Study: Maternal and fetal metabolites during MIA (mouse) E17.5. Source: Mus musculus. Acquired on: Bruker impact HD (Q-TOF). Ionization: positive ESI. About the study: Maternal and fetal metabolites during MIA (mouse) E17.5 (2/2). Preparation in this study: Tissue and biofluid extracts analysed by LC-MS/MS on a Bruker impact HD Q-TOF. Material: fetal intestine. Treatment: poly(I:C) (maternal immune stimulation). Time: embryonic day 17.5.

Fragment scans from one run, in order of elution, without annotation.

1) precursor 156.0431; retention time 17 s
mass/charge	Rel. Int. %
112.0503	3
118.1224	6
124.9301	6
130.0624	11
156.0437	100

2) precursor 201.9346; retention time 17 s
mass/charge	Rel. Int. %
88.0884	11
111.0900	7
116.0745	6
129.1407	6
142.0002	6
201.9350	100

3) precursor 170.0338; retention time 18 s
mass/charge	Rel. Int. %
125.0860	4
133.0385	5
151.0467	5
152.0199	35
158.9939	4
170.0346	100

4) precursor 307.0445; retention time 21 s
mass/charge	Rel. Int. %
84.0810	4
100.9916	4
110.0600	4
126.0217	6
136.0740	7
146.0300	4
147.1139	5
165.0527	5
174.0321	11
175.0002	16
182.0774	6
184.0740	19
184.1036	4
226.0171	8
232.9269	3
254.9050	3
259.0308	4
273.1380	4
287.1278	4
288.0841	5
289.2855	4
307.0439	100

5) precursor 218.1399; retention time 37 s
mass/charge	Rel. Int. %
85.0289	23
115.0403	7
116.0561	9
130.1689	4
136.9317	14
143.0611	5
143.9992	6
159.0682	14
160.0271	7
167.0181	7
172.9538	5
200.0395	8
202.1032	7
218.1427	100

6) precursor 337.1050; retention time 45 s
mass/charge	Rel. Int. %
109.0256	12
143.0637	5
146.9557	7
164.9929	9
171.9558	11
174.0195	9
182.0538	11
185.0775	11
188.9494	8
189.0073	12
210.0233	12
231.1381	13
233.9909	9
271.9422	11
293.1642	9
303.0102	12
314.0292	6
314.9530	9
335.1614	11
335.1801	9
337.1076	100

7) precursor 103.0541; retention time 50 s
mass/charge	Rel. Int. %
84.9631	10
88.0183	6
97.0281	24
97.0837	5
103.0546	100

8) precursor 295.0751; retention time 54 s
mass/charge	Rel. Int. %
97.0281	34
112.0152	19
112.0491	45
135.0302	13
136.0274	8
152.0582	100
152.8870	12
166.0723	15
202.1092	9
208.9788	4
226.0661	9
249.0629	10
251.0817	6
261.0251	8
269.9658	5

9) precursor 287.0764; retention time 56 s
mass/charge	Rel. Int. %
83.0873	11
97.0286	16
112.0253	8
112.0519	82
113.0461	10
119.0362	9
136.0620	100
165.1684	8
173.0905	5
195.9891	7
199.1410	6
210.0105	5
214.1949	8
218.9893	7
235.0166	6
240.0303	7
250.0892	6
251.2335	5
256.1387	4
261.0075	7
263.8674	7
268.1137	6

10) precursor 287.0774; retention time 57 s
mass/charge	Rel. Int. %
83.0649	9
95.0232	12
97.0279	8
112.0514	100
113.0330	10
136.0625	92
137.0658	8
155.0329	12
165.9201	8
215.1364	9
219.9922	5
224.9419	9
225.0261	8
232.7865	14
237.0008	10
238.9972	6
239.0222	8
242.9763	10
245.0151	8
253.1804	10
277.0002	6
285.1016	8

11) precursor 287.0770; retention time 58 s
mass/charge	Rel. Int. %
85.1025	7
95.0222	6
97.0251	7
112.0170	8
112.0501	100
113.0567	13
131.9735	6
136.0617	76
137.0589	10
154.0581	5
172.1200	8
201.1127	5
225.1796	6
232.0835	8
240.0300	4
250.0745	4
257.0624	4
258.0104	6
260.1911	3
265.0287	5

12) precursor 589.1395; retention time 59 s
mass/charge	Rel. Int. %
97.0288	26
112.0494	100
135.0348	10
136.0656	11
152.0558	22
153.0605	16
154.0614	10
160.0729	8
166.0640	8
213.0231	11
244.0923	14
324.0596	11
331.9159	10
438.0911	35
439.0985	13
468.0482	11
486.9582	9
499.5774	9
504.4222	12
505.0542	17
521.5817	10
589.1385	89

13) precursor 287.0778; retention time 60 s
mass/charge	Rel. Int. %
89.0614	5
97.0263	11
98.0249	5
98.9875	8
109.1012	3
112.0512	69
113.0550	5
136.0614	100
151.0203	7
164.9833	6
191.0027	7
195.0628	6
205.0959	7
235.0025	4
243.0506	5
248.9636	4
279.1642	6
285.1631	6
287.0804	7

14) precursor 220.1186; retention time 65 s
mass/charge	Rel. Int. %
90.0531	10
103.0759	7
130.9920	5
132.0219	10
132.0843	4
142.0412	13
146.0747	8
179.0700	5
184.1031	15
186.0346	6
186.0970	5
190.9995	9
195.9596	5
196.9189	6
202.1190	11
220.1205	100

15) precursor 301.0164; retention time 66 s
mass/charge	Rel. Int. %
133.0771	7
136.0555	7
166.0782	11
186.0903	51
187.0891	7
203.9383	6
204.0325	5
221.0588	100
223.0597	23
230.8718	7
231.1044	9
242.0906	6
243.1296	7
249.9089	15
254.0496	7
277.9922	7
278.0701	7
283.2436	6
284.0135	8
294.9389	8
298.9730	7
301.0178	22

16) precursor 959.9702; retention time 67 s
mass/charge	Rel. Int. %
137.0475	11
255.0976	16
486.2833	12
615.6165	12
646.9521	9
670.7131	11
677.9244	9
712.5726	9
718.1970	12
740.1293	23
740.8878	18
758.3594	11
784.9340	17
795.8143	11
802.3278	10
805.7001	10
838.1449	13
882.0114	9
884.9068	12
922.0563	21
943.9944	11
959.9713	100

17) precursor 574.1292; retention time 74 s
mass/charge	Rel. Int. %
114.0583	11
115.0390	8
119.0428	15
136.0633	100
136.1111	11
137.0662	8
153.0601	9
264.9757	11
285.8696	8
303.3220	7
363.0746	10
381.8466	7
411.7070	7
424.2755	11
430.9752	12
470.9509	8
482.8736	11
484.5136	11
505.0966	15
526.4656	8
526.5116	10
574.1254	81

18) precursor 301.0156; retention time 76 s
mass/charge	Rel. Int. %
126.1298	7
136.0604	18
146.9993	7
159.0795	12
180.0363	12
183.0321	7
183.0751	9
185.0825	30
186.0947	29
202.9708	11
206.0128	9
207.0323	10
219.0520	18
221.0585	100
222.0608	27
222.9751	12
223.0641	20
239.1241	8
245.0813	12
260.0165	10
275.9447	17
301.0155	50

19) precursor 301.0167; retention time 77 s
mass/charge	Rel. Int. %
112.9053	6
126.0682	5
136.0579	10
169.0602	5
184.0716	5
185.0846	10
186.0653	5
186.0931	59
203.9437	6
204.0329	4
205.0117	6
210.9118	5
219.0434	8
221.0598	100
222.0603	12
223.0572	11
241.9811	5
245.9613	5
258.0997	7
263.0779	5
278.1271	11
299.2177	8

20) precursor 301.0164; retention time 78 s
mass/charge	Rel. Int. %
119.0620	6
136.0598	9
137.0651	9
146.0656	5
150.9843	6
152.0585	6
159.0775	7
169.0630	10
170.0535	6
184.0751	10
185.0769	13
185.1160	8
186.0706	6
186.0917	14
186.1668	5
205.1137	12
208.0535	6
221.0210	14
221.0605	100
222.0662	17
223.0560	15
250.0170	7

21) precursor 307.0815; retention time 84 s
mass/charge	Rel. Int. %
86.0586	6
97.0258	10
112.0496	5
119.0339	8
135.0313	17
136.0621	78
137.0634	8
144.0878	4
152.0558	100
170.0751	6
214.9532	9
226.0249	5
232.0794	5
237.0280	7
251.0923	5
251.1441	8
262.9610	5
264.0677	5
268.1056	5
272.9843	5
287.0710	8
288.9886	5

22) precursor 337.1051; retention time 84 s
mass/charge	Rel. Int. %
112.0477	19
136.0603	14
152.0570	12
159.1039	15
205.0970	10
215.0735	11
222.9252	11
225.0295	10
237.0036	11
244.9728	17
245.1063	10
252.3193	16
253.8620	11
261.0271	12
268.9728	10
282.9760	12
286.6894	11
312.0527	18
327.0591	16
330.0651	10
335.2057	11
337.1056	100

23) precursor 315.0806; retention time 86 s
mass/charge	Rel. Int. %
97.0277	27
135.1140	7
136.0608	14
149.0548	20
152.0581	100
153.0576	6
170.0574	4
173.9896	8
178.0626	7
182.0709	17
183.0914	5
186.1306	6
207.9840	5
214.9693	11
220.9432	10
257.0838	4
289.9077	7
296.1799	11
309.0379	4
313.2326	7

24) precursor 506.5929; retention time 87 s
mass/charge	Rel. Int. %
112.0491	19
113.0374	9
136.0638	42
137.0462	9
152.0259	11
152.0564	100
221.0629	8
243.1372	7
275.1412	11
294.9084	9
310.1654	7
312.0509	23
403.0104	11
411.0290	7
414.1678	8
443.1014	9
445.9873	7
494.7588	8
497.6016	7
498.4944	9
504.0680	9
504.2083	7

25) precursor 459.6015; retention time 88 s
mass/charge	Rel. Int. %
97.0292	11
112.0509	100
136.0608	34
152.0567	81
153.0374	5
180.0877	19
243.2714	5
244.1066	6
291.0267	8
298.9544	7
316.8980	6
330.1335	5
345.9868	5
348.0711	9
378.4527	6
398.1524	6
406.8754	5
438.0917	5
442.4794	7
444.0774	10
450.9803	6
457.7641	5

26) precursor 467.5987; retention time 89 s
mass/charge	Rel. Int. %
97.0289	20
98.0297	3
112.0507	43
135.0273	11
136.0611	14
152.0566	100
153.0611	14
162.0801	3
174.0332	3
189.0854	4
209.0537	3
226.0036	3
244.0913	3
248.0670	3
252.9884	3
272.1627	3
282.0478	3
330.9279	3
392.0880	4
406.0932	4
463.7412	4
464.7053	4

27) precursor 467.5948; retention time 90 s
mass/charge	Rel. Int. %
97.0287	30
98.0320	14
112.0519	47
133.0579	8
135.0269	14
136.0609	91
144.0798	7
152.0585	100
153.0595	15
155.0812	9
163.0383	8
191.1170	8
194.0607	8
215.1043	7
223.1680	9
240.1559	9
253.1252	7
330.0588	12
348.0649	11
380.0057	9
440.0746	14
457.2189	7

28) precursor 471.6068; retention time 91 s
mass/charge	Rel. Int. %
97.0289	10
119.0319	4
135.0303	3
136.0623	100
152.0342	4
152.0568	92
153.0583	10
174.0417	3
176.9948	3
178.0705	3
217.0868	2
250.0917	6
268.1004	5
330.0600	5
348.0656	4
366.8686	3
396.0574	3
396.0849	4
457.9158	2
462.1037	4
468.2335	3
469.1336	3

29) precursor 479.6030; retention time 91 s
mass/charge	Rel. Int. %
86.0580	3
97.0283	7
112.0507	5
135.0314	12
136.0609	34
137.0596	6
151.9784	2
152.0569	100
153.0597	10
185.1083	3
232.0708	2
266.9652	2
303.9911	2
309.0329	2
312.0443	3
348.0568	2
348.0751	3
358.1882	2
404.0923	5
414.2535	3
462.1000	2
477.2621	3

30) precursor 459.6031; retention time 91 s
mass/charge	Rel. Int. %
97.0284	11
135.0282	4
136.0624	100
142.1110	2
147.0428	2
152.0578	75
152.0913	2
153.0426	8
153.0552	7
154.0694	2
180.0890	5
309.0333	2
313.1415	6
330.0590	4
348.0702	4
349.0844	3
444.0552	2
444.0885	3

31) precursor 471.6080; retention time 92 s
mass/charge	Rel. Int. %
90.8885	6
118.0647	5
135.0331	7
136.0623	76
137.0467	7
152.0561	100
153.0578	12
162.0804	6
169.0962	8
219.1012	5
235.0058	6
248.0184	5
269.1064	5
318.9414	5
330.0618	28
346.0454	5
348.0728	10
425.2076	5
439.7397	6
440.0809	5
462.0979	9
467.0722	6

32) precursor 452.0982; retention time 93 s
mass/charge	Rel. Int. %
97.0301	12
98.9860	3
112.0511	9
113.0334	3
136.0622	100
137.0665	6
147.1121	2
152.0218	2
152.0556	8
153.0373	4
232.0861	3
234.1180	4
265.1470	2
329.8273	2
330.0641	10
391.1942	3
399.2213	3
427.2501	3
439.3752	4
447.2376	2
450.2330	3
452.0978	23

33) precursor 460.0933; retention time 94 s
mass/charge	Rel. Int. %
115.0731	10
119.0413	10
135.0304	10
136.0587	63
137.0661	11
150.0779	18
152.0578	100
153.0461	11
159.0972	11
179.0818	9
180.0908	19
196.1564	11
217.0487	10
268.1083	15
293.1787	10
313.1396	52
314.1412	33
344.0497	13
344.0743	11
424.7351	10
443.2480	11
460.0981	15

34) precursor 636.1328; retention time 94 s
mass/charge	Rel. Int. %
88.0403	6
97.0313	11
135.0017	5
135.0329	5
136.0640	54
137.0625	16
151.9560	6
152.0567	100
153.0432	11
154.0631	5
182.1359	6
205.0994	8
313.0558	6
330.0621	15
384.1120	5
408.0756	5
542.0600	6
590.7335	8
627.6486	5
628.4048	7
633.1254	13
633.4865	6

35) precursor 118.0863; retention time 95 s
mass/charge	Rel. Int. %
117.0556	16
117.9776	5
118.0648	53
118.0863	100

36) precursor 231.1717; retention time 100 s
mass/charge	Rel. Int. %
86.0967	7
87.0274	8
120.0744	11
133.1024	6
160.1210	12
160.9895	8
170.1549	10
190.9664	8
207.0532	7
224.9104	7
231.1736	100

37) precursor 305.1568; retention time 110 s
mass/charge	Rel. Int. %
86.0944	34
90.0562	7
95.0091	9
107.0799	10
120.0796	17
157.1383	6
186.9816	7
189.1146	6
226.0500	9
227.1045	9
238.0997	9
241.0363	8
243.9344	9
248.0705	9
252.1318	7
270.0874	10
281.0290	10
283.6871	16
286.1916	8
290.0075	7
295.1366	11
305.1569	100

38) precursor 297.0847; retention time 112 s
mass/charge	Rel. Int. %
81.0419	6
86.0975	14
120.0761	8
122.0720	12
124.0886	8
131.0189	6
136.0530	6
136.0751	16
138.0809	7
144.0952	6
145.0762	6
164.0007	7
167.0079	7
182.0733	8
204.1388	7
219.1269	9
221.0339	12
262.0699	8
264.0199	8
269.0899	8
277.2584	8
297.0853	100

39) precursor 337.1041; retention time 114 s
mass/charge	Rel. Int. %
86.0947	30
127.0865	12
129.0678	14
129.1021	43
146.0803	12
147.0318	13
162.0531	42
173.1308	47
196.1070	13
201.1235	30
203.1007	12
226.1546	12
235.0499	14
249.0968	19
251.9748	14
282.1776	15
291.0588	13
301.0638	16
326.2192	15
326.7025	13
333.8591	17
337.1076	100

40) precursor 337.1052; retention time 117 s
mass/charge	Rel. Int. %
84.0404	10
85.0282	10
91.0568	18
101.0621	9
120.0824	20
145.0837	13
156.0770	10
162.0531	17
169.0997	9
185.1009	12
187.1116	10
202.9305	9
211.1520	12
228.1093	10
241.1994	11
272.1158	13
296.9905	10
314.0049	10
319.0887	10
320.1490	10
326.9582	12
337.1063	100

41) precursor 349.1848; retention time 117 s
mass/charge	Rel. Int. %
87.0992	8
113.0697	8
126.0208	8
130.0495	9
136.0616	9
162.9652	10
183.1563	8
195.1153	7
209.0168	7
230.1234	9
234.1184	7
242.0904	9
256.0056	7
256.1023	8
268.1284	7
286.6883	7
291.1765	10
303.7968	8
305.9246	12
311.0851	14
333.0146	7
349.1832	100

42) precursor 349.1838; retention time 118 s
mass/charge	Rel. Int. %
79.0229	5
104.0468	7
127.0865	10
129.1016	8
150.0423	5
183.1105	5
202.1444	4
239.8272	5
257.2017	6
260.1182	5
269.0620	5
284.2171	8
319.1648	5
327.0335	6
332.1023	6
340.6660	6
341.1726	7
343.6833	5
343.9597	7
347.1201	7
347.1986	11
349.1832	100

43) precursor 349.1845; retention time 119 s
mass/charge	Rel. Int. %
95.0506	11
112.0476	9
120.0815	9
128.0588	10
136.0795	9
143.0681	10
157.0952	9
173.1285	12
185.0928	22
205.0614	10
279.1425	11
289.1276	10
290.6790	10
310.1859	10
313.1222	10
314.6609	16
319.1307	11
329.0969	9
344.2003	12
347.1697	11
347.2105	15
349.1822	100

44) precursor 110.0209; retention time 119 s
mass/charge	Rel. Int. %
87.0055	95
96.0095	100
97.0102	13
99.0140	20
99.9483	10
105.0121	12
106.0163	22

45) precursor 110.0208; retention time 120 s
mass/charge	Rel. Int. %
87.0052	100
96.0104	78
98.0173	27
98.9970	9
105.0130	27

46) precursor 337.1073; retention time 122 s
mass/charge	Rel. Int. %
90.0569	10
110.0696	9
113.0344	9
129.1018	10
179.0706	10
187.1035	9
190.9854	11
197.1157	13
200.9589	9
201.1254	11
241.9728	9
258.1641	14
264.0959	10
266.1989	16
293.1240	9
295.0103	13
296.1659	9
324.1541	11
331.9438	12
335.1273	12
335.1610	19
337.1049	100

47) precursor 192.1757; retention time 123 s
mass/charge	Rel. Int. %
91.0554	21
100.1084	8
100.1280	5
116.9703	7
124.0803	8
133.9603	7
135.0457	12
145.9655	10
162.9680	17
167.9766	21
185.0759	10
192.1771	100

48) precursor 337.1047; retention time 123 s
mass/charge	Rel. Int. %
79.0534	11
116.0688	13
120.0728	11
129.1036	12
140.0773	10
166.9766	13
170.0162	11
209.1030	11
213.0951	13
215.1482	11
235.1082	13
238.9861	11
240.9891	14
243.0930	11
263.0626	11
276.0768	11
278.8330	15
298.0793	11
314.1276	14
316.9523	13
331.2225	19
337.1077	100

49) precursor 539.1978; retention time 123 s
mass/charge	Rel. Int. %
155.1297	12
172.0835	14
176.0771	10
177.1247	10
185.1580	10
243.0918	32
274.1479	11
295.1958	11
295.9890	12
310.1148	12
377.1472	100
378.1476	36
490.2432	12
497.7327	11
507.5016	18
513.2342	12
519.0054	19
520.5472	12
535.5829	11
536.2177	11
536.2459	11
537.6866	11

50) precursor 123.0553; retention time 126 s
mass/charge	Rel. Int. %
88.0140	4
113.9633	9
123.0550	100

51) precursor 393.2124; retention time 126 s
mass/charge	Rel. Int. %
86.0935	10
86.9907	6
110.0705	6
120.0665	6
120.0817	11
137.0817	6
185.0886	11
208.0337	8
221.0652	7
229.0617	7
233.1559	6
243.0872	7
246.0894	7
296.1427	10
323.1451	7
348.0019	6
359.1272	7
371.1714	7
377.1372	13
387.2192	7
388.2127	7
393.2103	100

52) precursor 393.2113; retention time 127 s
mass/charge	Rel. Int. %
84.0843	6
110.0356	7
111.1183	6
129.1010	6
130.0861	6
165.9796	9
218.0852	6
218.9356	7
236.0745	6
251.0445	7
263.9985	7
269.0318	6
269.0948	7
279.1296	7
298.0582	7
341.1122	8
349.0790	12
356.0238	6
356.3737	7
376.6833	9
384.8546	10
393.2095	100

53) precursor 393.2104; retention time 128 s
mass/charge	Rel. Int. %
97.0299	5
112.0909	6
124.0235	7
125.9680	6
165.0822	9
169.0659	6
184.0978	6
209.1085	5
212.9856	5
217.2744	6
233.1128	6
237.9077	6
248.1351	5
255.1194	5
295.1662	6
307.6935	7
319.0613	6
336.2000	5
345.1887	6
369.1819	6
391.4595	7
393.2108	100

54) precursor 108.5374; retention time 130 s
mass/charge	Rel. Int. %
87.5057	10
95.0125	10
96.0089	13
98.4829	9
98.5118	100
99.5153	13
104.5283	5

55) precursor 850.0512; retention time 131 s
mass/charge	Rel. Int. %
162.0581	8
231.1908	11
246.9132	9
308.1234	8
399.1285	10
464.2686	11
471.9487	8
496.0731	10
564.4022	12
619.3204	11
622.3365	9
678.3962	8
778.8998	9
779.9081	12
807.9976	100
809.0074	32
830.0380	10
846.1068	9
846.4233	10
846.5610	8
847.1024	8
847.4125	9

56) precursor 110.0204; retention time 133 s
mass/charge	Rel. Int. %
86.0062	22
87.0046	98
96.0083	82
97.0095	36
99.0125	100
104.0180	33

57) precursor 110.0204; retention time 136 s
mass/charge	Rel. Int. %
77.9985	17
79.0582	20
87.0049	63
88.0259	23
96.0086	100

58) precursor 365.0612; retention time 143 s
mass/charge	Rel. Int. %
79.0521	9
90.0584	9
129.1053	17
166.0878	11
176.0733	8
194.0252	100
195.1280	7
196.0227	11
201.0789	7
212.0379	7
230.0754	8
244.1670	9
246.0510	8
285.0716	9
305.1332	8
319.1125	8
322.1626	10
330.1527	13
336.9506	9
363.0963	11
363.2122	11
363.2575	10

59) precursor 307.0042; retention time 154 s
mass/charge	Rel. Int. %
82.0649	3
110.0723	3
123.0431	4
156.0102	3
164.0939	3
188.0679	6
216.9737	3
230.1191	5
245.8730	3
266.9832	4
285.0247	5
305.1587	4
305.2039	4
307.0070	100

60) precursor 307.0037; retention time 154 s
mass/charge	Rel. Int. %
126.0602	7
132.0808	10
137.0280	6
143.0873	6
147.0916	6
152.9514	5
164.0540	5
171.0928	5
175.0869	5
188.0684	6
189.0708	6
211.9789	6
237.9915	7
261.1386	8
274.9625	6
281.0415	4
285.0181	6
291.9832	8
295.0890	5
299.7848	7
305.1095	5
307.0005	100

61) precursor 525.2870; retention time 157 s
mass/charge	Rel. Int. %
86.0945	13
87.0993	9
132.0995	13
133.0637	10
136.0772	9
187.1472	10
228.1073	9
255.1493	10
296.9239	10
374.9632	9
414.8524	10
425.7034	11
478.4775	10
486.2597	9
487.2700	10
499.7472	9
518.0475	14
522.2280	10
522.9112	10
522.9943	10
523.2458	18
525.2921	100

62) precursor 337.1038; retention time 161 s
mass/charge	Rel. Int. %
84.0431	7
123.0842	7
132.0096	12
136.0596	8
139.1115	8
140.0675	12
157.0645	8
190.0463	9
192.8836	8
195.1395	10
222.1158	8
245.1347	14
256.9988	7
260.1317	11
263.0064	11
267.1763	9
281.0056	8
284.1175	12
310.9313	10
311.6919	7
326.6591	11
337.1040	100

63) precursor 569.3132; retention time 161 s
mass/charge	Rel. Int. %
84.0832	9
120.0813	8
131.0047	8
209.1319	8
268.1712	7
391.2066	5
410.2433	5
451.2592	5
490.8009	6
517.0243	6
523.5773	7
527.0121	7
560.4907	9
560.9334	6
561.3091	5
566.0767	5
566.2708	5
567.2365	8
567.3182	7
567.4554	5
567.6420	8
569.3137	100
